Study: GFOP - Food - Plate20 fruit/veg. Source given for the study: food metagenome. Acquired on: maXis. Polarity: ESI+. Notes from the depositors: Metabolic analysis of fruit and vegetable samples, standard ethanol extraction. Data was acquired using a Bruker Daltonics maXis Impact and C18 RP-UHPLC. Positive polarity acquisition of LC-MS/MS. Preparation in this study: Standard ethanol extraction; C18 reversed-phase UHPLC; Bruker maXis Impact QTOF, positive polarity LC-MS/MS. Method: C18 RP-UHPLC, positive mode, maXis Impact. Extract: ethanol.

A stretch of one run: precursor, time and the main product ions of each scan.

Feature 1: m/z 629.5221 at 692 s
(377.2672 24)
(387.2996 311)
(388.2981 64)
(629.5242 1000)

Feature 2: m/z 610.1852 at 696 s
(299.0583 423)
(313.2739 1000)
(314.2857 539)
(335.2572 687)
(356.0695 632)

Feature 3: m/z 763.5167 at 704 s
(101.0709 1000)
(102.0745 66)
(120.9659 156)
(164.0081 217)
(184.0737 86)
(599.5015 129)
(621.4854 177)
(719.4591 145)
(720.4724 68)
(763.5128 89)

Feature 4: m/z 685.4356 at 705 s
(685.4358 1000)

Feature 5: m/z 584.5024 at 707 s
(329.2592 16)
(584.5018 1000)

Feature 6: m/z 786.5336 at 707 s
(124.0863 671)
(125.0813 127)
(184.0733 1000)
(185.0765 177)
(186.0722 70)
(195.0009 77)
(551.3290 80)
(607.3871 77)
(608.3926 75)
(784.4876 195)

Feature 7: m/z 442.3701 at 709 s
(176.0717 116)
(177.0758 55)
(442.3680 1000)

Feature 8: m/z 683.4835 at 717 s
(615.3846 35)
(615.4959 1000)
(616.5010 538)
(617.5064 125)

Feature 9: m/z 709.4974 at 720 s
(109.0994 53)
(573.4890 317)
(607.3874 45)
(641.5099 1000)
(642.5142 394)
(643.5189 116)
(705.7967 76)
(706.1266 92)
(706.4781 108)
(706.5715 79)

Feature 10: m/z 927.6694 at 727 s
(317.2099 63)
(633.4493 75)
(634.4597 24)
(649.4398 48)
(650.4464 15)
(923.6910 33)
(924.6981 53)
(925.6642 17)
(925.7111 21)
(927.6687 1000)

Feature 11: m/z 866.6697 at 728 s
(619.4668 14)
(743.4786 15)
(802.5344 55)
(803.5185 13)
(866.6692 1000)

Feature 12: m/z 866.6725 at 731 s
(261.2182 17)
(743.4547 37)
(802.5323 42)
(803.5502 28)
(863.6046 18)
(866.6708 1000)

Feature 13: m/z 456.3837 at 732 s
(187.0370 114)
(190.0866 212)
(191.0913 46)
(456.3826 1000)

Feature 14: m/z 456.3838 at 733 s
(187.0363 117)
(190.0868 234)
(191.0921 36)
(456.3837 1000)

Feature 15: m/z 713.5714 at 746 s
(135.1161 20)
(304.2627 46)
(343.2496 31)
(573.4882 333)
(574.4840 115)
(619.4682 22)
(711.6202 42)
(713.5678 1000)

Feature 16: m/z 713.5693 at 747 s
(239.2348 27)
(304.2668 70)
(317.2051 44)
(343.2608 29)
(573.4893 426)
(574.4854 104)
(575.5017 33)
(597.5056 32)
(619.4686 54)
(713.5690 1000)

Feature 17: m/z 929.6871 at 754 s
(317.2102 41)
(319.2244 30)
(633.4439 30)
(634.4456 26)
(635.4578 54)
(651.4572 49)
(925.7124 33)
(926.7073 36)
(927.6870 23)
(929.6844 1000)

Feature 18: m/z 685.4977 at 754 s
(617.5103 1000)
(618.5153 326)
(619.5202 114)
(682.5693 59)

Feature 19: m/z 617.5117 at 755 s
(393.9647 149)
(477.9873 285)
(540.0038 382)
(558.0030 155)
(617.5134 1000)

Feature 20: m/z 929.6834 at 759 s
(317.2094 61)
(318.2104 19)
(333.2012 21)
(635.4621 88)
(636.4703 43)
(649.4384 29)
(651.4470 20)
(925.7095 39)
(926.7186 32)
(929.6826 1000)

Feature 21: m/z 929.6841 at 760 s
(317.2083 35)
(333.2049 53)
(335.2205 30)
(635.4632 53)
(636.4628 27)
(649.4355 35)
(651.4631 48)
(925.7025 61)
(926.7097 68)
(929.6836 1000)

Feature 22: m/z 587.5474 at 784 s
(558.0192 13)
(587.5485 1000)

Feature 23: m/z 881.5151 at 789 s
(283.0193 477)
(286.9909 1000)
(287.9945 77)
(305.0004 81)
(599.5040 63)
(621.4849 34)
(877.4817 170)
(878.4846 320)
(879.4963 870)
(881.5098 229)

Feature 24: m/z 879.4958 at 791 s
(283.0183 890)
(284.0216 54)
(286.9901 1000)
(287.9935 84)
(305.0002 121)
(599.5027 327)
(600.5066 152)
(621.4868 48)
(877.4830 730)
(879.4958 771)
